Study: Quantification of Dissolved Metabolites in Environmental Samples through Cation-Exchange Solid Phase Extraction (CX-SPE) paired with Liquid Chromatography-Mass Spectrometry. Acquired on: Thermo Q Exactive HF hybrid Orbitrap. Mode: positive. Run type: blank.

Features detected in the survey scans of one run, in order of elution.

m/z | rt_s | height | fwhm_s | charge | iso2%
178.986 | 405 | 2.9e4 | 117 | - | -
579.688 | 405 | 2.8e4 | 19 | - | -
536.166 | 405 | 1.9e4 | 6 | - | -
165.139 | 405 | 1.7e4 | 17 | - | -
339.621 | 406 | 1.2e5 | 38 | - | -
550.710 | 406 | 4.3e4 | 19 | - | -
657.255 | 406 | 3.2e4 | 29 | - | -
237.123 | 406 | 3.1e4 | 40 | - | -
163.087 | 406 | 2.4e4 | 85 | - | -
444.167 | 406 | 2.1e4 | 18 | - | -
352.047 | 406 | 2.1e4 | 12 | - | -
371.327 | 406 | 1.7e4 | 9 | - | -
245.079 | 406 | 1.7e4 | 13 | - | -
406.189 | 406 | 1.6e4 | 7 | - | -
244.118 | 407 | 2.6e4 | 170 | - | -
234.186 | 407 | 2.1e4 | 5 | - | -
243.134 | 407 | 2.0e4 | 8 | - | -
380.174 | 408 | 7.5e4 | 258 | - | -
105.045 | 409 | 1.2e5 | 6 | - | -
89.072 | 409 | 1.0e5 | 19 | - | -
166.975 | 409 | 6.2e4 | 77 | - | -
252.049 | 409 | 4.1e4 | 42 | - | -
140.071 | 409 | 2.6e4 | 62 | - | -
153.102 | 409 | 2.6e4 | 73 | - | -
275.104 | 409 | 2.5e4 | 21 | - | -
279.160 | 409 | 2.3e4 | 18 | - | -
148.112 | 409 | 2.2e4 | 6 | - | -
207.124 | 409 | 1.9e4 | 5 | - | -
220.133 | 409 | 1.9e4 | 15 | - | -
397.398 | 409 | 1.8e4 | 6 | - | -
200.164 | 409 | 1.8e4 | 4 | - | -
163.017 | 410 | 5.7e4 | 11 | - | -
406.204 | 410 | 3.0e4 | 6 | - | -
82.053 | 410 | 2.2e4 | 25 | - | -
227.776 | 410 | 2.1e4 | 20 | - | -
173.071 | 410 | 1.9e4 | 14 | - | -
249.124 | 411 | 5.7e4 | 97 | - | -
556.662 | 411 | 3.9e4 | 7 | - | -
477.226 | 411 | 1.9e4 | 6 | - | -
177.113 | 411 | 1.8e4 | 9 | - | -
218.211 | 411 | 1.7e4 | 8 | - | -
137.046 | 412 | 6.5e4 | 12 | - | -
284.186 | 412 | 6.4e4 | 20 | - | -
227.184 | 412 | 2.3e4 | 15 | - | -
139.076 | 412 | 2.3e4 | 13 | - | -
199.181 | 413 | 9.2e4 | 50 | - | -
668.157 | 413 | 8.3e4 | 9 | 1 | -
153.077 | 413 | 2.3e4 | 71 | - | -
372.962 | 413 | 2.0e4 | 8 | - | -
339.265 | 413 | 2.0e4 | 29 | - | -
391.190 | 414 | 2.8e4 | 116 | - | -
185.129 | 414 | 2.4e4 | 22 | - | -
329.171 | 414 | 2.4e4 | 15 | - | -
157.134 | 414 | 1.9e4 | 7 | - | -
236.129 | 414 | 1.8e4 | 6 | - | -
366.211 | 414 | 1.6e4 | 8 | - | -
202.108 | 414 | 1.6e4 | 9 | - | -
425.178 | 415 | 5.6e4 | 84 | - | -
674.108 | 415 | 4.3e4 | 4 | - | -
185.038 | 415 | 3.6e4 | 16 | - | -
568.565 | 415 | 2.6e4 | 7 | - | -
315.158 | 415 | 2.5e4 | 9 | - | -
274.165 | 415 | 2.5e4 | 23 | - | -
113.084 | 415 | 2.4e4 | 41 | - | -
398.126 | 415 | 2.1e4 | 7 | - | -
105.034 | 415 | 1.7e4 | 22 | - | -
82.049 | 415 | 1.6e4 | 6 | - | -
317.171 | 416 | 2.3e4 | 15 | - | -
84.045 | 416 | 2.1e4 | 20 | - | -
670.153 | 416 | 1.8e4 | 16 | - | -
139.988 | 416 | 3.7e4 | 212 | - | -
211.108 | 416 | 2.8e4 | 10 | - | -
297.160 | 416 | 2.6e4 | 21 | - | -
174.113 | 416 | 2.6e4 | 21 | - | -
167.118 | 416 | 2.1e4 | 21 | - | -
410.374 | 416 | 1.7e4 | 7 | - | -
162.113 | 417 | 5.8e4 | 17 | - | -
290.073 | 417 | 5.5e4 | 14 | - | -
675.106 | 417 | 2.7e4 | 14 | - | -
167.045 | 417 | 2.4e4 | 37 | - | -
199.079 | 417 | 2.4e4 | 20 | - | -
152.107 | 417 | 2.0e4 | 7 | - | -
397.399 | 417 | 1.9e4 | 6 | - | -
406.057 | 417 | 1.7e4 | 15 | - | -
111.081 | 417 | 1.7e4 | 7 | - | -
183.113 | 417 | 1.6e4 | 13 | - | -
446.991 | 418 | 1.0e5 | 12 | - | -
468.973 | 418 | 8.8e4 | 14 | - | -
368.050 | 418 | 3.8e4 | 11 | - | -
219.043 | 418 | 3.5e4 | 8 | - | -
422.203 | 418 | 3.5e4 | 72 | - | -
288.011 | 418 | 2.8e4 | 13 | - | -
420.053 | 418 | 2.2e4 | 7 | - | -
172.097 | 418 | 1.9e4 | 10 | - | -
425.009 | 419 | 5.7e4 | 10 | - | -
285.974 | 419 | 3.0e4 | 16 | - | -
268.155 | 419 | 2.6e4 | 22 | - | -
388.197 | 419 | 1.7e4 | 7 | - | -
289.176 | 419 | 1.7e4 | 6 | - | -
435.087 | 420 | 2.5e4 | 11 | - | -
691.964 | 420 | 2.1e4 | 7 | - | -
243.044 | 421 | 4.4e4 | 8 | - | -
403.027 | 421 | 4.4e4 | 7 | - | -
261.955 | 421 | 4.2e4 | 15 | - | -
421.200 | 422 | 8.9e4 | 155 | - | -
202.108 | 422 | 2.5e4 | 6 | - | -
658.079 | 422 | 2.4e4 | 14 | - | -
422.185 | 423 | 1.0e5 | 82 | - | -
680.061 | 423 | 5.7e4 | 16 | - | -
212.897 | 423 | 4.3e4 | 49 | - | -
170.118 | 423 | 2.9e4 | 108 | - | -
216.095 | 423 | 2.4e4 | 45 | - | -
198.186 | 423 | 2.4e4 | 24 | - | -
123.081 | 423 | 2.3e4 | 38 | - | -
90.056 | 423 | 2.2e4 | 15 | - | -
158.097 | 423 | 2.2e4 | 45 | - | -
120.056 | 423 | 2.0e4 | 10 | - | -
366.211 | 423 | 2.0e4 | 5 | - | -
286.202 | 423 | 2.0e4 | 19 | - | -
648.000 | 423 | 2.0e4 | 8 | - | -
109.102 | 423 | 1.9e4 | 26 | - | -
424.187 | 424 | 1.2e5 | 103 | - | -
458.072 | 424 | 3.2e4 | 18 | - | -
646.175 | 424 | 2.8e4 | 18 | - | -
211.933 | 424 | 2.4e4 | 6 | - | -
112.062 | 424 | 2.3e4 | 20 | - | -
371.327 | 424 | 2.2e4 | 10 | - | -
136.076 | 424 | 2.2e4 | 23 | - | -
224.128 | 424 | 2.0e4 | 27 | - | -
277.155 | 424 | 2.0e4 | 18 | - | -
200.165 | 424 | 1.9e4 | 9 | - | -
209.013 | 424 | 1.8e4 | 6 | - | -
152.071 | 425 | 5.3e4 | 23 | - | -
568.565 | 425 | 2.7e4 | 5 | - | -
153.074 | 425 | 2.5e4 | 22 | - | -
208.170 | 425 | 2.5e4 | 24 | - | -
120.081 | 425 | 2.4e4 | 26 | - | -
252.123 | 425 | 2.0e4 | 33 | - | -
210.058 | 425 | 1.8e4 | 6 | - | -
286.176 | 425 | 1.5e4 | 10 | - | -
129.103 | 426 | 1.2e5 | 4 | - | -
103.087 | 426 | 9.9e4 | 5 | - | -
412.390 | 426 | 8.7e4 | 6 | - | -
102.067 | 426 | 8.0e4 | 6 | - | -
154.098 | 426 | 4.2e4 | 15 | - | -
117.066 | 426 | 4.0e4 | 14 | - | -
180.109 | 426 | 3.8e4 | 11 | - | -
407.050 | 426 | 2.9e4 | 232 | - | -
131.163 | 426 | 2.7e4 | 234 | - | -
153.102 | 426 | 2.5e4 | 34 | - | -
139.098 | 426 | 2.5e4 | 18 | - | -
156.102 | 426 | 2.1e4 | 17 | - | -
178.108 | 426 | 2.1e4 | 17 | - | -
175.098 | 426 | 1.6e4 | 7 | - | -
370.075 | 427 | 6.5e4 | 17 | - | -
245.121 | 427 | 5.9e4 | 23 | - | -
674.108 | 427 | 3.6e4 | 8 | - | -
669.158 | 427 | 3.1e4 | 6 | - | -
170.093 | 427 | 2.2e4 | 23 | - | -
98.061 | 427 | 2.2e4 | 28 | - | -
100.040 | 427 | 1.7e4 | 8 | - | -
144.102 | 428 | 6.2e4 | 22 | - | -
371.092 | 428 | 2.8e4 | 90 | - | -
379.172 | 428 | 2.7e4 | 13 | - | -
233.915 | 428 | 2.6e4 | 56 | - | -
84.045 | 428 | 2.2e4 | 4 | - | -
182.081 | 428 | 2.1e4 | 14 | - | -
166.050 | 428 | 2.0e4 | 5 | - | -
240.124 | 428 | 1.8e4 | 7 | - | -
182.129 | 428 | 1.8e4 | 6 | - | -
194.129 | 428 | 1.7e4 | 7 | - | -
226.211 | 429 | 2.8e4 | 113 | - | -
207.124 | 429 | 2.2e4 | 12 | - | -
259.100 | 429 | 9.0e4 | 21 | - | -
505.222 | 429 | 5.9e4 | 78 | - | -
153.066 | 429 | 4.6e4 | 34 | - | -
556.661 | 429 | 3.8e4 | 7 | - | -
512.504 | 429 | 2.4e4 | 9 | - | -
215.035 | 429 | 2.3e4 | 6 | - | -
139.076 | 429 | 2.2e4 | 19 | - | -
135.044 | 429 | 2.2e4 | 11 | - | -
94.053 | 429 | 2.1e4 | 12 | - | -
220.133 | 429 | 2.1e4 | 19 | - | -
431.385 | 429 | 1.9e4 | 9 | - | -
382.201 | 430 | 3.4e4 | 72 | - | -
232.137 | 430 | 2.3e4 | 27 | - | -
179.118 | 430 | 2.0e4 | 21 | - | -
82.053 | 430 | 1.7e4 | 8 | - | -
185.129 | 431 | 2.6e4 | 28 | - | -
146.118 | 431 | 2.2e4 | 20 | - | -
139.018 | 431 | 1.8e4 | 16 | - | -
148.097 | 432 | 4.2e4 | 22 | - | -
411.261 | 432 | 2.8e4 | 22 | - | -
163.087 | 432 | 2.3e4 | 19 | - | -
224.100 | 432 | 2.1e4 | 56 | - | -
341.104 | 433 | 2.1e4 | 15 | - | -
119.090 | 433 | 2.1e4 | 8 | - | -
659.288 | 433 | 1.8e4 | 8 | - | -
197.092 | 433 | 1.8e4 | 5 | - | -
209.129 | 433 | 1.7e4 | 15 | - | -
180.113 | 433 | 1.6e4 | 13 | - | -
120.056 | 433 | 1.5e4 | 7 | - | -
231.106 | 434 | 5.6e4 | 16 | - | -
208.097 | 434 | 5.0e4 | 53 | - | -
372.962 | 434 | 2.1e4 | 14 | - | -
313.997 | 434 | 2.0e4 | 10 | - | -
218.211 | 434 | 1.9e4 | 13 | - | -
88.022 | 434 | 1.6e4 | 11 | - | -
181.034 | 435 | 5.3e4 | 18 | - | -
399.972 | 435 | 1.9e4 | 10 | - | -
410.375 | 435 | 1.8e4 | 5 | - | -
76.076 | 436 | 6.6e4 | 19 | - | -
166.050 | 437 | 1.7e4 | 8 | - | -
373.234 | 438 | 1.2e5 | 19 | 1 | -
105.045 | 438 | 1.0e5 | 5 | - | -
551.211 | 438 | 2.4e4 | 6 | - | -
317.171 | 438 | 2.3e4 | 15 | - | -
138.055 | 438 | 1.9e4 | 23 | - | -
167.118 | 438 | 1.9e4 | 25 | - | -
264.123 | 438 | 1.7e4 | 16 | - | -
164.071 | 439 | 3.8e4 | 23 | - | -
110.080 | 439 | 3.4e4 | 96 | - | -
395.217 | 439 | 3.1e4 | 22 | - | -
96.058 | 439 | 3.1e4 | 148 | - | -
313.143 | 439 | 2.3e4 | 7 | - | -
418.292 | 439 | 2.0e4 | 12 | - | -
678.997 | 440 | 2.5e4 | 10 | - | -
398.126 | 441 | 2.0e4 | 29 | - | -
139.098 | 441 | 1.9e4 | 15 | - | -
308.197 | 441 | 1.5e4 | 8 | - | -
154.050 | 442 | 2.7e4 | 36 | - | -
318.301 | 442 | 2.1e4 | 14 | - | -
216.067 | 442 | 2.0e4 | 13 | - | -
141.102 | 442 | 1.9e4 | 7 | - | -
202.108 | 442 | 1.8e4 | 8 | - | -
105.045 | 443 | 1.3e5 | 13 | - | -
126.078 | 443 | 4.2e4 | 11 | - | -
182.081 | 443 | 2.4e4 | 18 | - | -
149.014 | 443 | 2.3e4 | 25 | - | -
167.082 | 443 | 2.1e4 | 23 | - | -
84.045 | 443 | 1.9e4 | 12 | - | -
183.113 | 444 | 3.9e4 | 23 | - | -
196.097 | 444 | 3.8e4 | 65 | - | -
113.084 | 444 | 3.0e4 | 24 | - | -
319.055 | 444 | 2.1e4 | 6 | - | -
95.050 | 444 | 1.9e4 | 11 | - | -
354.337 | 445 | 4.4e4 | 8 | - | -
245.079 | 445 | 2.7e4 | 16 | - | -
78.956 | 445 | 2.5e4 | 24 | - | -
521.217 | 445 | 1.9e4 | 31 | - | -
358.163 | 445 | 4.3e4 | 99 | - | -
150.113 | 445 | 3.0e4 | 91 | - | -
117.103 | 445 | 1.9e4 | 8 | - | -
89.108 | 446 | 3.9e4 | 73 | - | -
315.158 | 446 | 2.4e4 | 29 | - | -
460.270 | 446 | 2.2e4 | 7 | - | -
67.030 | 446 | 2.2e4 | 38 | - | -
102.067 | 446 | 2.1e4 | 7 | - | -
252.025 | 446 | 2.0e4 | 6 | - | -
94.053 | 446 | 2.0e4 | 13 | - | -
235.075 | 446 | 1.9e4 | 7 | - | -
448.194 | 446 | 1.7e4 | 9 | - | -
126.078 | 447 | 3.3e4 | 12 | - | -
474.646 | 447 | 2.8e4 | 30 | - | -
197.063 | 447 | 2.7e4 | 11 | - | -
312.144 | 447 | 2.7e4 | 14 | - | -
126.055 | 447 | 2.7e4 | 26 | - | -
261.160 | 447 | 2.0e4 | 9 | - | -
399.972 | 447 | 2.0e4 | 7 | - | -
243.134 | 447 | 1.9e4 | 16 | - | -
329.280 | 448 | 4.6e4 | 67 | - | -
579.278 | 448 | 4.1e4 | 34 | - | -
314.018 | 448 | 2.4e4 | 40 | - | -
444.167 | 448 | 1.8e4 | 10 | - | -
281.150 | 449 | 3.6e4 | 117 | - | -
453.190 | 449 | 2.7e4 | 102 | - | -
120.081 | 449 | 2.5e4 | 21 | - | -
678.997 | 449 | 2.3e4 | 4 | - | -
184.108 | 449 | 2.0e4 | 4 | - | -
429.279 | 449 | 1.7e4 | 5 | - | -
332.139 | 450 | 5.5e4 | 11 | - | -
475.144 | 450 | 5.3e4 | 28 | - | -
659.288 | 450 | 3.3e4 | 15 | - | -
379.172 | 450 | 3.1e4 | 19 | - | -
564.259 | 450 | 2.9e4 | 22 | - | -
223.079 | 450 | 2.7e4 | 14 | - | -
431.385 | 450 | 2.7e4 | 8 | - | -
313.997 | 450 | 2.3e4 | 15 | - | -
345.181 | 450 | 2.3e4 | 10 | - | -
121.076 | 450 | 2.2e4 | 10 | - | -
164.119 | 450 | 2.0e4 | 11 | - | -
180.113 | 450 | 1.9e4 | 11 | - | -
181.644 | 451 | 7.8e4 | 15 | - | -
211.298 | 451 | 5.0e4 | 22 | - | -
229.155 | 451 | 4.9e4 | 17 | - | -
86.097 | 451 | 4.1e4 | 14 | - | -
504.124 | 451 | 3.7e4 | 30 | - | -
397.398 | 451 | 3.4e4 | 26 | - | -
284.161 | 451 | 2.3e4 | 20 | - | -
82.946 | 451 | 2.3e4 | 6 | - | -
126.086 | 451 | 2.3e4 | 8 | - | -
179.118 | 451 | 2.0e4 | 8 | - | -
222.149 | 452 | 5.6e4 | 17 | - | -
477.226 | 452 | 2.6e4 | 6 | - | -
235.913 | 453 | 2.8e4 | 63 | - | -
90.056 | 453 | 2.2e4 | 8 | - | -
369.102 | 453 | 2.2e4 | 17 | - | -
175.097 | 453 | 1.8e4 | 6 | - | -
84.064 | 454 | 9.3e4 | 593 | - | -
61.068 | 454 | 3.4e4 | 39 | - | -
279.160 | 454 | 2.4e4 | 38 | - | -
187.127 | 455 | 1.5e5 | 167 | - | -
165.988 | 455 | 1.1e5 | 17 | - | -
489.046 | 455 | 5.3e4 | 15 | - | -
111.045 | 455 | 4.8e4 | 20 | - | -
164.092 | 455 | 3.9e4 | 13 | - | -
202.993 | 455 | 2.7e4 | 13 | - | -
101.108 | 455 | 2.5e4 | 5 | - | -
658.250 | 455 | 2.4e4 | 28 | - | -
156.102 | 455 | 2.1e4 | 11 | - | -
100.937 | 456 | 9.1e4 | 14 | - | -
252.138 | 456 | 3.6e4 | 156 | - | -
163.001 | 456 | 3.5e4 | 17 | - | -
68.050 | 456 | 3.2e4 | 17 | - | -
114.055 | 456 | 2.5e4 | 24 | - | -
180.834 | 456 | 2.0e4 | 7 | - | -
613.246 | 457 | 6.6e4 | 146 | - | -
579.688 | 457 | 5.0e4 | 19 | - | -
299.160 | 457 | 4.3e4 | 215 | - | -
227.771 | 457 | 3.5e4 | 26 | - | -
466.991 | 457 | 3.3e4 | 50 | - | -
410.184 | 457 | 3.2e4 | 122 | - | -
90.917 | 457 | 3.0e4 | 15 | - | -
84.045 | 457 | 2.9e4 | 10 | - | -
103.956 | 457 | 2.7e4 | 65 | - | -
294.134 | 457 | 2.5e4 | 35 | - | -
429.279 | 457 | 2.5e4 | 5 | - | -
187.121 | 457 | 2.3e4 | 10 | - | -
160.108 | 457 | 2.2e4 | 42 | - | -
189.074 | 457 | 2.0e4 | 17 | - | -
656.254 | 458 | 1.4e5 | 37 | 1 | -
105.045 | 458 | 1.2e5 | 23 | - | -
230.048 | 458 | 1.0e5 | 12 | - | -
445.667 | 458 | 7.1e4 | 31 | - | -
550.710 | 458 | 6.3e4 | 18 | - | -
232.062 | 458 | 6.2e4 | 143 | - | -
456.156 | 458 | 4.1e4 | 16 | - | -
135.011 | 458 | 3.4e4 | 16 | - | -
391.190 | 458 | 3.2e4 | 41 | - | -
188.128 | 458 | 3.1e4 | 13 | - | -
185.128 | 458 | 2.8e4 | 6 | - | -
178.987 | 458 | 2.8e4 | 31 | - | -
238.062 | 458 | 2.6e4 | 11 | - | -
102.067 | 458 | 2.4e4 | 29 | - | -
252.940 | 458 | 2.3e4 | 29 | - | -
208.061 | 458 | 2.2e4 | 17 | - | -
335.159 | 458 | 2.1e4 | 17 | - | -
220.133 | 458 | 2.1e4 | 22 | - | -
315.218 | 458 | 2.0e4 | 11 | - | -
180.382 | 458 | 8.4e4 | 15 | - | -
115.948 | 458 | 8.3e4 | 15 | - | -
396.169 | 458 | 5.3e4 | 72 | - | -
439.211 | 458 | 5.0e4 | 172 | - | -
85.040 | 458 | 4.3e4 | 10 | - | -
136.994 | 458 | 3.8e4 | 18 | - | -
126.078 | 458 | 3.3e4 | 19 | - | -
124.040 | 458 | 3.3e4 | 95 | - | -
580.687 | 458 | 3.2e4 | 26 | - | -
198.186 | 458 | 2.5e4 | 6 | - | -
97.065 | 458 | 2.3e4 | 58 | - | -
399.972 | 458 | 2.3e4 | 6 | - | -
123.081 | 458 | 2.1e4 | 54 | - | -
341.104 | 458 | 2.1e4 | 6 | - | -
92.071 | 458 | 1.9e4 | 13 | - | -
183.113 | 458 | 1.8e4 | 10 | - | -
150.965 | 459 | 4.7e4 | 11 | - | -
368.601 | 459 | 4.7e4 | 10 | - | -
168.063 | 459 | 3.3e4 | 19 | - | -
106.948 | 459 | 3.1e4 | 19 | - | -
263.095 | 459 | 2.8e4 | 17 | - | -
150.092 | 459 | 2.6e4 | 68 | - | -
564.259 | 459 | 2.3e4 | 27 | - | -
127.062 | 459 | 2.1e4 | 6 | - | -
108.056 | 459 | 2.1e4 | 7 | - | -
128.071 | 460 | 8.5e4 | 20 | - | -
146.081 | 460 | 5.8e4 | 22 | - | -
104.969 | 460 | 5.6e4 | 13 | - | -
275.104 | 460 | 5.2e4 | 31 | - | -
189.020 | 460 | 3.4e4 | 36 | - | -
163.087 | 460 | 2.6e4 | 19 | - | -
224.100 | 460 | 2.6e4 | 19 | - | -
216.096 | 460 | 2.4e4 | 12 | - | -
104.107 | 460 | 2.3e4 | 59 | - | -
157.134 | 460 | 2.1e4 | 7 | - | -
209.154 | 461 | 2.7e4 | 54 | - | -
462.143 | 461 | 2.6e4 | 16 | - | -
128.107 | 461 | 2.3e4 | 7 | - | -
492.238 | 461 | 2.0e4 | 14 | - | -
122.060 | 461 | 2.0e4 | 35 | - | -
252.025 | 461 | 1.5e4 | 7 | - | -
